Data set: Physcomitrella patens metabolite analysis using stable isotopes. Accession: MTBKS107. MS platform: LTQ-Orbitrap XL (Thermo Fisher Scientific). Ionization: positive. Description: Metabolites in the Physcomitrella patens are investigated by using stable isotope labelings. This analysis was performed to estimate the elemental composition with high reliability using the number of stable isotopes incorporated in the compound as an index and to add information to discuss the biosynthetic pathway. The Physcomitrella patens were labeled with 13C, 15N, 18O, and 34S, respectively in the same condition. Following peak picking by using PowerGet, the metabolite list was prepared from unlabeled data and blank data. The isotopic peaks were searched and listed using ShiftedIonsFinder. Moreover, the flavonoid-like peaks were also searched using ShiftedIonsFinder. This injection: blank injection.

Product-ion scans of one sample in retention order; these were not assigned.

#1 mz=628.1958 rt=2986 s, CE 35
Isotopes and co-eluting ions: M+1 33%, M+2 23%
(207.090, 15) / (223.192, 28) / (296.989, 10) / (355.128, 37) / (370.913, 100) / (374.251, 6) / (375.299, 29) / (392.212, 7) / (429.186, 9) / (445.043, 42) / (565.229, 7) / (567.656, 12) / (578.142, 7) / (581.725, 9) / (591.622, 9) / (592.749, 38) / (609.801, 36) / (610.800, 12)

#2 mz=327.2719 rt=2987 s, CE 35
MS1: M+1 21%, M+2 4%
(129.107, 4) / (213.157, 6) / (227.140, 4) / (249.265, 12) / (309.254, 100)

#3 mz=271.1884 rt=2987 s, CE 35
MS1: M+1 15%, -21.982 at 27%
(187.199, 6) / (197.110, 5) / (211.060, 8) / (228.981, 4) / (234.982, 9) / (250.767, 20) / (253.158, 100) / (254.998, 18) / (269.091, 13)

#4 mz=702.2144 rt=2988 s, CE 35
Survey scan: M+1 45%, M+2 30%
(223.054, 15) / (281.155, 21) / (296.863, 9) / (341.103, 15) / (355.084, 58) / (371.046, 50) / (428.980, 81) / (444.966, 100) / (449.980, 9) / (613.382, 10) / (638.876, 8) / (641.529, 10) / (655.495, 14) / (666.286, 87) / (667.020, 35) / (683.482, 29) / (684.195, 32) / (685.091, 20)

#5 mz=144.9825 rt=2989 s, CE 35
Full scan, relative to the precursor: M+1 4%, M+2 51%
(103.931, 100)

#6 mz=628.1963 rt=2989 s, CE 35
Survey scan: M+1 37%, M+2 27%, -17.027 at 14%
(207.152, 22) / (223.117, 38) / (355.094, 42) / (370.429, 18) / (371.090, 100) / (373.365, 9) / (374.872, 41) / (392.931, 21) / (444.943, 57) / (499.002, 8) / (560.483, 15) / (564.558, 15) / (569.508, 13) / (574.069, 10) / (592.529, 49) / (596.023, 12) / (609.336, 36) / (610.213, 43)

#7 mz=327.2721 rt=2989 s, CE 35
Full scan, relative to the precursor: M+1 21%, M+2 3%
(213.257, 9) / (227.128, 4) / (291.220, 5) / (309.251, 100)

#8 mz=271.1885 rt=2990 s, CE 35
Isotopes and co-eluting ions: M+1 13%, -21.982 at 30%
(129.167, 8) / (137.080, 7) / (139.115, 4) / (147.114, 5) / (155.141, 6) / (172.989, 7) / (182.906, 11) / (187.058, 7) / (201.109, 6) / (225.202, 10) / (235.166, 25) / (243.125, 5) / (249.152, 5) / (253.132, 100) / (255.145, 7) / (262.279, 4) / (269.040, 14)

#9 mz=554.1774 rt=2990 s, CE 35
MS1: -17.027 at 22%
(370.995, 72) / (425.466, 16) / (473.354, 19) / (475.281, 13) / (479.428, 14) / (487.078, 13) / (491.229, 63) / (493.455, 32) / (495.548, 16) / (504.813, 24) / (508.001, 13) / (509.240, 46) / (517.273, 36) / (518.405, 31) / (519.183, 15) / (523.411, 15) / (535.448, 100) / (536.435, 73)

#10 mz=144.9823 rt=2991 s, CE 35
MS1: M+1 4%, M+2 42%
(103.907, 100)

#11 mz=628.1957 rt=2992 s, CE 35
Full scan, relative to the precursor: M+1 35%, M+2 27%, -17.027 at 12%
(191.026, 9) / (207.212, 11) / (223.149, 32) / (281.038, 7) / (337.163, 11) / (355.144, 29) / (370.956, 100) / (373.991, 11) / (375.056, 16) / (390.732, 7) / (392.698, 9) / (444.861, 44) / (570.444, 7) / (583.342, 10) / (591.936, 25) / (592.893, 42) / (609.792, 61) / (610.764, 13)

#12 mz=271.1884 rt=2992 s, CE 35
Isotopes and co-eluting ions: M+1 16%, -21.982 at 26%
(112.987, 6) / (156.979, 9) / (159.057, 6) / (187.154, 16) / (189.221, 5) / (201.003, 15) / (202.882, 7) / (211.055, 16) / (213.225, 5) / (225.133, 34) / (229.175, 13) / (235.177, 34) / (237.283, 7) / (243.060, 18) / (251.177, 5) / (253.219, 100) / (255.158, 8) / (268.940, 17)

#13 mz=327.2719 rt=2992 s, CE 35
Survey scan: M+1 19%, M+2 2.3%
(129.149, 4) / (213.240, 8) / (227.143, 5) / (249.237, 8) / (291.282, 5) / (309.197, 100)

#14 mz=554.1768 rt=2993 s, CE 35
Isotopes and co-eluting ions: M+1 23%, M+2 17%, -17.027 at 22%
(370.938, 58) / (464.935, 22) / (472.953, 34) / (487.201, 16) / (491.248, 50) / (493.376, 28) / (494.558, 15) / (505.149, 20) / (508.352, 27) / (509.336, 39) / (517.248, 33) / (518.307, 27) / (519.061, 18) / (522.301, 16) / (523.284, 36) / (535.232, 20) / (536.244, 100) / (537.272, 31)

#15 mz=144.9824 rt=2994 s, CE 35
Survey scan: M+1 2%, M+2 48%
(103.902, 100)

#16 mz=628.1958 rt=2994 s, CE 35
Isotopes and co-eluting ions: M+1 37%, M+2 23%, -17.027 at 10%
(207.187, 16) / (223.130, 40) / (267.128, 13) / (355.088, 60) / (370.958, 100) / (374.381, 16) / (375.291, 29) / (388.670, 12) / (391.955, 14) / (392.857, 14) / (444.810, 39) / (546.129, 11) / (565.107, 19) / (592.563, 69) / (608.544, 13) / (609.260, 31) / (609.945, 29) / (610.649, 24)

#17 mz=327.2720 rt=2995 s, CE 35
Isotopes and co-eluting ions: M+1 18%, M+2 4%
(213.132, 4) / (227.100, 4) / (249.217, 9) / (281.201, 5) / (291.118, 4) / (309.215, 100)

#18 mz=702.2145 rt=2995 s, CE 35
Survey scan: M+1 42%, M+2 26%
(223.124, 20) / (267.166, 12) / (281.142, 26) / (296.976, 11) / (314.716, 11) / (325.123, 10) / (341.108, 19) / (355.053, 30) / (370.865, 25) / (429.024, 100) / (444.817, 89) / (637.846, 13) / (642.720, 21) / (650.482, 10) / (656.223, 10) / (666.375, 85) / (683.699, 34) / (684.758, 34)

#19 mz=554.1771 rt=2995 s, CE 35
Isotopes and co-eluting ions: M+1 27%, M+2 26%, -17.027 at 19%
(355.140, 15) / (371.026, 100) / (459.534, 18) / (465.227, 21) / (473.104, 24) / (490.520, 35) / (491.378, 37) / (493.503, 20) / (494.735, 25) / (505.276, 22) / (508.155, 37) / (509.203, 31) / (518.493, 28) / (519.237, 22) / (523.328, 27) / (535.241, 80) / (536.237, 90) / (537.195, 42)

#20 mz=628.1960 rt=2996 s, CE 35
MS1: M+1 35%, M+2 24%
(190.981, 5) / (207.145, 17) / (223.131, 35) / (267.098, 6) / (355.067, 20) / (370.960, 100) / (373.348, 5) / (374.324, 10) / (388.415, 4) / (392.033, 6) / (444.980, 45) / (563.060, 7) / (591.843, 4) / (592.709, 46) / (608.168, 8) / (609.226, 16) / (610.110, 14) / (611.392, 6)

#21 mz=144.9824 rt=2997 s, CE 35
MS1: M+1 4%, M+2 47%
(103.937, 100)

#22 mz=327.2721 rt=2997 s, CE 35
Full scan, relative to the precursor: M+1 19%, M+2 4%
(213.179, 6) / (227.271, 5) / (291.220, 4) / (309.266, 100)

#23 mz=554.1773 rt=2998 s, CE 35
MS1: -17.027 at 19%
(315.268, 14) / (371.022, 69) / (435.320, 13) / (458.103, 10) / (473.040, 20) / (491.388, 16) / (492.687, 13) / (495.345, 10) / (505.255, 14) / (506.718, 15) / (508.149, 16) / (509.181, 35) / (517.072, 24) / (518.787, 38) / (522.232, 12) / (535.470, 100) / (536.279, 46) / (537.063, 34)

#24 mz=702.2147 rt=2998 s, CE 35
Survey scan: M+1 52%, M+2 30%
(223.168, 13) / (281.119, 31) / (297.001, 15) / (341.131, 21) / (354.993, 23) / (370.944, 88) / (428.984, 100) / (444.916, 93) / (617.635, 22) / (639.329, 11) / (641.091, 15) / (642.119, 11) / (650.541, 16) / (655.590, 31) / (665.870, 39) / (666.621, 91) / (683.647, 34) / (684.539, 25)

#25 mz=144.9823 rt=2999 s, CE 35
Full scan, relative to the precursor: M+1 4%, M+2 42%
(103.903, 100)

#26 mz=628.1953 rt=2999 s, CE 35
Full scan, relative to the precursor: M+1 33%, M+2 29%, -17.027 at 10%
(207.170, 13) / (223.176, 31) / (355.107, 41) / (371.008, 100) / (374.275, 9) / (375.173, 26) / (444.973, 75) / (561.218, 10) / (563.857, 11) / (564.497, 18) / (578.637, 13) / (581.766, 11) / (582.928, 16) / (591.886, 10) / (592.692, 45) / (608.856, 10) / (609.633, 55) / (610.475, 31)

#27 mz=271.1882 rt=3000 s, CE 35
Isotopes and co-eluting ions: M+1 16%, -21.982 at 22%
(110.929, 10) / (122.981, 8) / (132.995, 8) / (171.191, 6) / (175.189, 4) / (177.060, 10) / (187.236, 5) / (193.101, 4) / (200.980, 21) / (211.163, 5) / (215.136, 13) / (217.116, 6) / (225.218, 21) / (229.201, 4) / (253.182, 100) / (255.171, 11) / (269.077, 18)

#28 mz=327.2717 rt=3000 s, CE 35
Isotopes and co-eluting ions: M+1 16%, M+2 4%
(213.193, 9) / (227.133, 7) / (249.270, 9) / (281.270, 5) / (291.192, 5) / (309.306, 100)

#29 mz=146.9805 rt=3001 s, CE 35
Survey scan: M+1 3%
(105.932, 100)

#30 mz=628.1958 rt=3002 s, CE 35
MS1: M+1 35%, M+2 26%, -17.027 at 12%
(207.144, 22) / (223.144, 52) / (266.996, 15) / (355.117, 36) / (371.029, 100) / (374.413, 17) / (375.370, 25) / (376.106, 11) / (444.881, 53) / (547.195, 11) / (564.091, 18) / (565.304, 12) / (581.374, 14) / (582.251, 11) / (591.613, 10) / (592.772, 51) / (609.340, 51) / (610.153, 57)
